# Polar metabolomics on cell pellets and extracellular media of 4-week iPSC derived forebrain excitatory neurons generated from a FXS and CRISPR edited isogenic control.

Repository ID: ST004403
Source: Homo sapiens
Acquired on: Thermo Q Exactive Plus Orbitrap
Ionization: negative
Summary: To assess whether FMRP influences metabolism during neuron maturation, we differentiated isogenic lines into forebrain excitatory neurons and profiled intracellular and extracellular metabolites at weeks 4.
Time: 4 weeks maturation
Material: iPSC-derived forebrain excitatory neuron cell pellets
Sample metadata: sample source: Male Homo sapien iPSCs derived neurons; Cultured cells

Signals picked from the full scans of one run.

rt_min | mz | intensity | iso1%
0.57 | 201.041 | 7.4e4 | -
0.57 | 139.070 | 6.7e4 | -
0.57 | 321.122 | 5.8e4 | -
0.59 | 96.019 | 8.1e4 | -
0.59 | 106.016 | 6.8e4 | -
0.59 | 97.028 | 6.6e4 | -
0.59 | 99.008 | 6.1e4 | -
0.59 | 141.091 | 5.8e4 | -
0.64 | 227.107 | 6.6e4 | -
0.64 | 103.039 | 6.5e4 | -
0.71 | 117.020 | 3.1e5 | -
0.71 | 123.044 | 8.4e4 | -
0.71 | 197.057 | 7.9e4 | -
0.71 | 232.120 | 5.7e4 | -
0.71 | 128.071 | 5.7e4 | -
0.71 | 192.041 | 5.6e4 | -
0.74 | 162.055 | 6.4e4 | -
0.74 | 185.111 | 6.0e4 | -
0.78 | 117.020 | 2.7e5 | -
0.78 | 123.038 | 6.9e4 | -
0.78 | 175.025 | 6.5e4 | -
0.78 | 156.066 | 5.8e4 | -
0.81 | 121.029 | 3.1e5 | -
0.81 | 158.081 | 8.9e4 | -
0.81 | 171.030 | 6.9e4 | -
0.81 | 127.075 | 6.3e4 | -
0.81 | 122.966 | 6.3e4 | -
0.81 | 136.039 | 6.2e4 | -
0.81 | 256.095 | 5.6e4 | -
0.81 | 111.044 | 5.5e4 | -
0.83 | 198.954 | 6.5e4 | -
0.83 | 158.126 | 6.1e4 | -
0.83 | 151.039 | 5.6e4 | -
0.88 | 129.045 | 8.5e4 | -
0.88 | 256.095 | 6.7e4 | -
0.91 | 117.020 | 3.7e5 | -
0.91 | 227.105 | 1.7e5 | -
0.91 | 186.041 | 1.0e5 | -
0.91 | 164.057 | 1.0e5 | -
0.91 | 103.029 | 9.7e4 | -
0.91 | 127.014 | 9.4e4 | -
0.91 | 217.109 | 9.2e4 | -
0.91 | 226.085 | 9.2e4 | -
0.91 | 215.105 | 8.9e4 | -
0.91 | 96.032 | 8.3e4 | -
0.91 | 145.015 | 8.0e4 | -
0.91 | 219.052 | 7.9e4 | -
0.91 | 165.066 | 7.6e4 | -
0.91 | 141.020 | 7.5e4 | -
0.91 | 205.109 | 7.3e4 | -
0.91 | 178.081 | 6.5e4 | -
0.91 | 188.046 | 6.4e4 | -
0.91 | 148.087 | 6.2e4 | -
0.91 | 101.034 | 5.9e4 | -
0.91 | 226.092 | 5.9e4 | -
0.91 | 135.011 | 5.9e4 | -
0.91 | 254.080 | 5.7e4 | -
0.91 | 280.132 | 6.4e4 | -
0.93 | 115.014 | 2.5e5 | -
0.93 | 85.003 | 1.3e5 | -
0.93 | 174.030 | 1.0e5 | -
0.93 | 175.098 | 9.6e4 | -
0.93 | 163.050 | 9.4e4 | -
0.93 | 192.088 | 8.2e4 | -
0.93 | 209.068 | 6.6e4 | -
0.93 | 101.982 | 5.8e4 | -
0.93 | 228.100 | 5.5e4 | -
0.95 | 121.029 | 3.0e5 | -
0.95 | 192.041 | 7.4e4 | -
0.95 | 82.048 | 6.8e4 | -
0.95 | 99.008 | 6.8e4 | -
0.98 | 206.046 | 8.4e4 | -
0.98 | 108.027 | 7.7e4 | -
0.98 | 185.118 | 7.4e4 | -
0.98 | 178.098 | 6.8e4 | -
0.98 | 256.121 | 6.5e4 | -
1.03 | 173.065 | 6.2e4 | -
1.03 | 112.014 | 6.1e4 | -
1.05 | 94.003 | 4.4e5 | -
1.05 | 76.003 | 4.2e5 | -
1.05 | 134.046 | 2.0e5 | -
1.05 | 100.998 | 2.0e5 | -
1.05 | 84.019 | 1.5e5 | -
1.05 | 119.035 | 1.4e5 | -
1.05 | 146.046 | 1.3e5 | -
1.05 | 231.100 | 1.2e5 | -
1.05 | 85.039 | 1.1e5 | -
1.05 | 182.056 | 1.0e5 | -
1.05 | 160.087 | 1.0e5 | -
1.05 | 215.057 | 9.5e4 | -
1.05 | 194.057 | 8.9e4 | -
1.05 | 164.115 | 8.5e4 | -
1.05 | 96.019 | 8.4e4 | -
1.05 | 109.051 | 8.4e4 | -
1.05 | 96.032 | 7.9e4 | -
1.05 | 221.068 | 7.9e4 | -
1.05 | 174.086 | 7.8e4 | -
1.05 | 181.072 | 7.7e4 | -
1.05 | 236.094 | 7.3e4 | -
1.05 | 235.074 | 6.6e4 | -
